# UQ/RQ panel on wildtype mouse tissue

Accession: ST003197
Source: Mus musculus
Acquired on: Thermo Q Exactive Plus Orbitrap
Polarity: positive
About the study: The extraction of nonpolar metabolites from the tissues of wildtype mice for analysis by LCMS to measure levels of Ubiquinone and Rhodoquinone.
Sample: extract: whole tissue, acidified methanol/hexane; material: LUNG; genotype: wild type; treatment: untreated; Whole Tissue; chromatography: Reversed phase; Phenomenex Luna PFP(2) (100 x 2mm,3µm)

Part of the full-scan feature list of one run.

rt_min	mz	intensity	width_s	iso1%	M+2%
5.43	846.623	2.8e4	20	-	-
5.43	803.621	2.8e4	8	-	-
5.43	658.505	2.7e4	7	-	-
5.43	849.602	2.7e4	12	-	-
5.43	830.625	2.6e4	4	-	-
5.43	784.583	2.4e4	22	-	-
5.44	899.692	5.3e4	8	-	-
5.44	688.397	4.4e4	18	-	-
5.45	861.652	4.3e4	11	-	-
5.45	994.662	2.1e4	3	-	-
5.45	614.481	2.0e4	5	-	-
5.46	878.760	2.6e4	6	-	-
5.46	743.555	2.6e4	10	-	-
5.47	946.753	4.8e4	9	-	-
5.48	710.494	2.1e4	4	-	-
5.48	704.513	2.0e4	11	-	-
5.49	924.749	5.1e4	11	-	-
5.49	993.689	5.0e4	21	53	-
5.49	833.561	4.6e4	13	-	-
5.49	968.668	4.6e4	5	65	-
5.49	799.575	4.2e4	55	57	-
5.49	801.621	4.0e4	6	-	-
5.49	864.618	3.6e4	18	-	-
5.49	856.642	3.3e4	19	-	-
5.49	672.519	2.8e4	18	-	-
5.49	947.607	2.7e4	6	-	-
5.49	662.449	2.3e4	39	-	-
5.49	636.418	2.3e4	26	-	-
5.49	661.444	2.3e4	9	-	-
5.49	716.553	2.2e4	16	-	-
5.49	648.635	2.1e4	22	-	-
5.49	962.720	2.1e4	7	-	-
5.50	900.683	3.6e4	5	-	-
5.51	851.567	2.7e4	15	-	-
5.52	834.586	4.1e4	4	-	-
5.52	614.487	2.2e4	3	-	-
5.54	813.648	4.3e4	4	-	-
5.54	737.557	3.1e4	6	-	-
5.55	796.666	4.2e4	6	-	-
5.55	861.615	3.5e4	15	-	-
5.55	847.661	3.0e4	4	68	-
5.56	727.409	4.4e4	5	-	-
5.56	811.627	4.4e4	5	-	-
5.56	838.638	3.9e4	2	-	-
5.56	950.664	3.8e4	10	-	-
5.56	968.648	3.8e4	3	-	-
5.57	929.700	4.9e4	9	-	-
5.57	873.710	4.8e4	8	-	-
5.57	975.742	4.8e4	9	57	-
5.57	787.594	3.8e4	10	-	-
5.57	721.486	3.5e4	24	-	-
5.57	803.600	3.4e4	7	61	-
5.57	612.360	3.2e4	6	-	-
5.57	972.775	2.9e4	17	-	-
5.57	702.522	2.4e4	10	-	-
5.57	784.595	2.2e4	6	-	-
5.57	983.663	2.2e4	8	-	-
5.58	614.480	2.0e4	4	-	-
5.59	801.593	4.0e4	7	-	-
5.59	723.474	3.2e4	10	-	-
5.59	675.496	2.9e4	8	-	-
5.59	688.517	2.9e4	25	-	-
5.60	646.642	5.3e4	6	49	-
5.60	820.602	3.9e4	51	-	-
5.60	829.617	3.3e4	77	-	-
5.60	932.673	3.3e4	15	-	-
5.60	786.612	3.2e4	14	-	-
5.60	667.403	3.2e4	44	-	-
5.60	930.719	3.1e4	10	-	-
5.60	807.538	3.0e4	5	-	-
5.60	671.465	3.0e4	4	-	-
5.60	606.410	2.7e4	42	-	-
5.60	715.444	2.3e4	14	-	-
5.60	860.740	2.3e4	4	-	-
5.60	769.613	2.2e4	14	-	-
5.60	668.620	2.2e4	11	-	-
5.60	960.701	2.0e4	7	-	-
5.60	674.503	2.0e4	15	-	-
5.61	653.664	5.4e4	7	23	-
5.61	953.711	5.0e4	9	-	-
5.61	834.730	2.6e4	6	-	-
5.62	664.652	4.8e4	6	50	-
5.63	672.538	2.5e4	6	-	-
5.63	971.780	2.3e4	4	-	-
5.64	753.489	4.4e4	71	-	-
5.64	864.618	4.2e4	25	-	-
5.64	856.655	4.0e4	8	-	-
5.64	606.536	2.9e4	4	32	-
5.64	830.637	2.7e4	37	-	-
5.64	800.574	2.7e4	22	-	-
5.64	954.710	2.5e4	7	-	-
5.64	845.610	2.3e4	7	-	-
5.65	916.817	3.3e4	6	-	-
5.66	969.700	4.5e4	6	-	-
5.66	723.465	3.7e4	17	-	-
5.66	918.825	3.1e4	8	-	-
5.66	862.749	2.7e4	12	-	-
5.66	640.343	2.7e4	6	-	-
5.66	763.499	2.5e4	6	-	-
5.66	602.592	2.4e4	6	-	-
5.66	833.438	2.3e4	20	-	-
5.66	849.575	2.1e4	2	-	-
5.67	750.516	2.4e4	23	-	-
5.68	647.463	4.7e4	4	-	-
5.68	675.488	3.0e4	11	-	-
5.68	804.598	2.2e4	9	-	-
5.68	815.537	2.2e4	27	-	-
5.68	963.728	2.2e4	12	-	-
5.68	738.489	2.0e4	7	-	-
5.69	746.547	2.3e4	20	-	-
5.69	795.530	2.1e4	18	-	-
5.70	648.476	2.6e4	5	-	-
5.70	614.479	2.3e4	31	-	-
5.70	719.487	2.2e4	4	-	-
5.71	801.596	3.7e4	5	-	-
5.71	932.673	3.2e4	12	-	-
5.71	859.708	2.8e4	12	-	-
5.71	702.534	2.7e4	60	-	-
5.71	646.629	2.6e4	13	51	-
5.71	688.389	2.6e4	3	-	-
5.71	706.487	2.4e4	42	-	-
5.71	617.500	2.1e4	39	-	-
5.72	615.590	5.1e4	10	-	-
5.72	727.410	4.9e4	52	-	-
5.72	677.472	4.7e4	38	-	-
5.72	837.573	4.0e4	30	-	-
5.72	906.649	3.3e4	10	-	-
5.72	957.687	2.8e4	4	-	-
5.72	859.680	2.7e4	21	-	-
5.72	954.728	2.7e4	2	-	-
5.72	602.603	2.5e4	34	-	-
5.72	777.584	2.3e4	3	-	-
5.72	849.588	2.2e4	5	-	-
5.72	776.436	2.1e4	7	-	-
5.72	672.518	2.0e4	7	-	-
5.72	692.469	2.0e4	14	-	-
5.73	705.500	3.0e4	15	-	-
5.73	888.746	2.9e4	6	-	-
5.73	903.740	2.8e4	4	-	-
5.73	972.786	2.8e4	5	-	-
5.73	807.540	2.2e4	9	-	-
5.74	993.706	4.2e4	12	-	-
5.74	789.524	2.8e4	18	-	-
5.74	797.539	2.6e4	20	-	-
5.74	853.590	2.5e4	23	-	-
5.74	725.442	2.1e4	6	-	-
5.74	960.720	2.1e4	5	-	-
5.74	710.477	2.0e4	15	-	-
5.75	983.672	2.6e4	13	-	-
5.76	644.508	2.9e4	9	-	-
5.77	611.197	2.2e4	6	-	-
5.77	750.508	2.0e4	6	-	-
5.78	636.665	4.7e4	4	45	-
5.78	698.422	2.1e4	7	-	-
5.78	614.489	2.1e4	8	-	-
5.79	945.716	4.9e4	17	-	-
5.79	994.714	2.7e4	5	-	-
5.79	751.487	2.7e4	4	-	-
5.79	874.682	2.2e4	9	-	-
5.79	698.432	2.0e4	7	-	-
5.80	970.720	4.2e4	10	-	-
5.80	873.698	4.0e4	12	-	-
5.80	954.744	3.0e4	6	-	-
5.80	600.470	2.8e4	9	-	-
5.80	859.542	2.6e4	36	-	-
5.80	977.735	2.2e4	6	75	-
5.80	725.452	2.0e4	3	-	-
5.81	949.654	5.4e4	20	-	-
5.81	785.582	3.5e4	73	-	-
5.81	965.672	2.9e4	5	-	-
5.81	667.407	2.5e4	10	-	-
5.81	672.519	2.4e4	6	-	-
5.83	888.764	2.4e4	6	-	-
5.83	644.606	2.0e4	76	34	-
5.84	658.508	2.7e4	48	63	-
5.85	622.414	3.7e4	46	-	-
5.85	674.439	2.8e4	8	-	-
5.85	843.695	2.7e4	7	-	-
5.85	962.705	2.5e4	13	92	-
5.85	661.461	2.3e4	9	-	-
5.85	705.514	2.2e4	3	-	-
5.85	755.569	2.2e4	9	-	-
5.86	796.515	4.4e4	22	-	-
5.86	950.656	3.8e4	10	-	-
5.86	959.701	3.6e4	15	-	-
5.86	678.678	3.6e4	9	42	-
5.86	660.670	3.5e4	10	59	-
5.86	758.445	3.2e4	40	-	-
5.86	879.742	3.1e4	7	65	-
5.86	930.703	3.0e4	5	-	-
5.86	977.701	2.9e4	26	-	-
5.86	851.730	2.4e4	4	-	-
5.86	700.403	2.3e4	7	-	-
5.87	824.691	4.3e4	8	-	-
5.87	612.356	3.1e4	98	-	-
5.87	600.491	2.7e4	3	-	-
5.87	675.446	2.5e4	6	-	-
5.87	642.497	2.0e4	15	-	-
5.88	823.691	4.9e4	7	-	-
5.88	623.379	3.5e4	75	-	-
5.88	845.611	3.2e4	7	-	-
5.88	818.723	2.9e4	9	64	-
5.88	809.531	2.6e4	14	-	-
5.88	851.577	2.2e4	9	-	-
5.89	801.615	4.5e4	5	-	-
5.89	906.662	3.2e4	9	-	-
5.89	721.495	3.0e4	10	-	-
5.89	737.473	2.8e4	15	-	-
5.89	904.744	2.4e4	7	-	-
5.89	738.499	2.1e4	15	-	-
5.90	924.629	3.3e4	25	-	-
5.90	798.674	3.3e4	8	-	-
5.90	797.649	3.1e4	8	-	-
5.90	749.528	2.6e4	18	-	-
5.90	963.725	2.4e4	8	-	-
5.90	807.525	2.3e4	9	-	-
5.90	827.596	2.1e4	12	-	-
5.90	853.585	2.0e4	7	-	-
5.91	877.739	4.2e4	9	-	-
5.91	853.722	3.3e4	10	-	-
5.91	788.617	3.1e4	20	-	-
5.91	792.708	2.2e4	4	-	-
5.91	873.754	2.2e4	10	-	-
5.95	784.597	2.3e4	14	-	-
5.95	687.516	2.1e4	49	-	-
5.96	925.748	4.5e4	7	-	-
5.96	968.664	4.0e4	6	-	-
5.96	787.591	3.7e4	62	-	-
5.96	758.592	3.6e4	55	-	-
5.96	952.675	3.2e4	9	-	-
5.96	758.458	3.2e4	19	-	-
5.96	777.572	2.7e4	34	-	-
5.96	600.613	2.6e4	3	-	-
5.96	965.660	2.5e4	3	-	-
5.96	627.406	2.4e4	12	-	-
5.96	851.558	2.4e4	6	-	-
5.96	600.346	2.3e4	35	-	-
5.96	755.556	2.3e4	22	-	-
5.96	800.572	2.2e4	17	-	-
5.96	960.698	2.2e4	9	-	-
5.96	719.477	2.2e4	18	-	-
5.97	647.461	5.0e4	30	-	-
5.97	889.676	4.1e4	14	-	-
5.97	723.469	4.1e4	9	31	-
5.97	801.453	3.6e4	17	-	-
5.97	748.528	3.5e4	12	-	-
5.97	771.626	3.4e4	12	61	-
5.97	932.674	3.3e4	10	-	-
5.97	924.628	3.0e4	45	-	-
5.97	833.416	3.0e4	3	-	-
5.97	673.489	2.9e4	6	-	-
5.97	786.600	2.9e4	25	-	-
5.97	675.485	2.8e4	6	-	-
5.97	705.501	2.8e4	26	-	-
5.97	600.474	2.8e4	13	-	-
5.97	700.411	2.7e4	6	-	-
5.97	843.681	2.6e4	17	-	-
5.97	646.622	2.5e4	12	-	-
5.97	809.526	2.4e4	12	-	-
5.97	716.558	2.4e4	32	-	-
5.97	783.146	2.2e4	6	-	-
5.97	695.456	2.1e4	8	-	-
5.97	715.445	2.0e4	24	-	-
5.98	961.702	2.6e4	14	-	-
5.99	903.735	3.9e4	5	-	-
5.99	807.535	2.2e4	22	-	-
5.99	689.507	2.0e4	24	-	-
6.00	808.671	4.8e4	7	-	-
6.00	949.802	3.3e4	9	-	-
6.01	778.566	2.1e4	9	-	-
6.02	809.664	2.6e4	6	-	-
6.03	688.520	2.4e4	13	-	-
6.04	799.571	4.2e4	30	-	-
6.04	797.533	2.8e4	6	-	-
6.04	859.553	2.8e4	7	-	-
6.04	726.456	2.0e4	26	-	-
6.05	705.510	2.5e4	4	-	-
6.05	859.696	2.3e4	9	-	-
6.05	735.491	2.0e4	4	-	-
6.06	634.567	3.8e4	4	42	-
6.06	856.660	2.9e4	8	-	-
6.06	996.733	2.7e4	9	-	-
6.06	965.661	2.6e4	11	-	-
6.06	703.508	2.6e4	25	-	-
6.06	600.469	2.4e4	17	-	-
6.06	795.526	2.0e4	4	-	-
6.08	688.396	3.5e4	43	-	-
6.08	667.403	2.8e4	6	-	-
6.08	811.538	2.2e4	6	-	-
6.08	963.730	2.1e4	6	-	-
6.08	833.436	2.1e4	14	-	-
6.09	666.452	2.5e4	10	-	-
6.09	961.706	2.5e4	5	81	-
6.09	661.456	2.4e4	9	-	-
6.09	761.580	2.2e4	22	-	-
6.09	672.519	2.2e4	10	-	-
6.10	871.733	5.3e4	38	-	-
6.10	858.652	4.4e4	7	-	-
6.10	633.444	2.6e4	33	-	-
6.10	750.510	2.2e4	9	-	-
6.10	642.594	2.1e4	21	-	-
6.11	803.614	3.8e4	38	-	-
6.11	853.675	3.7e4	4	-	-
6.11	840.695	3.2e4	13	-	-
6.11	802.608	3.1e4	139	-	-
6.11	813.628	3.1e4	7	-	-
6.11	671.461	2.9e4	7	-	-
6.11	847.631	2.7e4	17	-	-
6.11	795.533	2.6e4	6	-	-
6.11	767.484	2.5e4	8	-	-
6.11	821.589	2.5e4	14	-	-
6.11	662.451	2.4e4	27	-	-
6.11	648.464	2.3e4	7	-	-
6.11	828.641	2.3e4	3	-	-
6.11	692.468	2.2e4	24	-	-
6.11	823.550	2.0e4	10	-	-
6.11	695.452	2.0e4	10	-	-
6.11	726.583	2.0e4	18	-	-
6.16	615.592	5.5e4	3	-	-
6.16	947.730	3.7e4	9	-	-
6.16	888.738	2.9e4	9	-	-
6.16	788.604	2.6e4	18	-	-
6.16	827.606	2.6e4	9	-	-
6.16	846.628	2.4e4	15	-	-
6.16	877.569	2.3e4	7	-	-
6.17	732.547	3.9e4	150	-	-
6.17	906.655	2.3e4	6	-	-
6.18	626.588	4.5e4	75	-	-
6.18	723.463	3.8e4	13	-	-
6.18	666.601	3.6e4	17	-	-
6.18	995.722	3.5e4	4	-	-
6.18	700.410	2.7e4	23	-	-
6.18	843.604	2.5e4	4	-	-
6.18	800.581	2.5e4	13	-	-
6.18	710.474	2.2e4	14	-	-
6.18	694.635	2.2e4	16	-	-
6.19	949.833	5.5e4	5	-	-
6.19	916.693	3.2e4	9	-	-
6.19	654.611	3.1e4	38	-	-
6.19	950.809	2.9e4	9	-	-
6.19	645.454	2.9e4	46	-	-
6.19	623.501	2.5e4	8	-	-
6.19	606.412	2.2e4	59	-	-
6.20	670.618	2.1e4	9	-	-
6.21	930.738	3.7e4	18	-	-
6.21	973.736	2.6e4	6	-	-
6.22	801.592	4.2e4	4	-	-
6.22	716.558	2.5e4	9	-	-
6.23	679.450	5.1e4	49	-	-
6.23	949.647	4.4e4	20	-	-
6.23	866.712	3.9e4	7	-	-
6.23	968.648	3.5e4	75	-	-
6.23	751.492	3.1e4	60	-	-
6.23	809.538	2.8e4	10	-	-
6.23	788.613	2.2e4	7	-	-
6.23	851.580	2.2e4	7	-	-
6.23	613.349	2.1e4	80	-	-
6.23	956.755	2.0e4	10	-	-
6.24	925.689	5.1e4	6	-	-
6.24	677.468	5.0e4	38	-	-
6.24	961.701	3.5e4	14	-	-
6.24	845.632	3.5e4	23	-	-
6.24	952.672	3.4e4	14	-	-
6.24	758.446	3.4e4	49	-	-
6.24	962.721	3.2e4	9	-	-
6.24	673.490	3.1e4	28	-	-
6.24	801.452	3.1e4	9	-	-
6.24	600.610	3.1e4	20	-	-
6.24	859.543	2.8e4	12	-	-
6.24	815.539	2.6e4	17	-	-
6.24	728.415	2.3e4	6	-	-
6.24	719.475	2.2e4	16	-	-
6.24	767.500	2.2e4	11	-	-
6.24	607.390	2.1e4	44	-	-
6.24	681.408	2.0e4	14	-	-
6.25	704.512	2.2e4	65	-	-
6.26	676.443	3.3e4	7	-	-
6.26	624.597	2.1e4	9	-	-
6.27	602.516	3.7e4	6	-	-
6.29	848.776	3.9e4	8	-	-
6.30	926.678	3.9e4	28	-	-
6.30	650.432	3.9e4	21	-	-
6.30	737.476	3.1e4	17	-	-
6.30	813.632	2.9e4	4	-	-
6.30	755.564	2.2e4	14	-	-
6.30	763.511	2.1e4	41	-	-
6.31	853.737	4.6e4	6	-	-
6.31	861.612	4.5e4	42	-	-
6.31	881.628	4.5e4	4	-	-
6.31	925.705	4.2e4	2	-	-
6.31	855.745	2.9e4	7	-	-
6.31	609.354	2.0e4	51	-	-
6.32	679.454	4.1e4	6	-	-
6.32	950.660	3.1e4	8	-	-
6.32	962.708	3.0e4	18	-	-
6.32	660.494	2.0e4	48	-	-
6.33	796.517	3.7e4	11	-	-
6.33	651.432	2.4e4	14	-	-
6.33	600.489	2.4e4	5	-	-
6.33	855.603	2.3e4	4	-	-
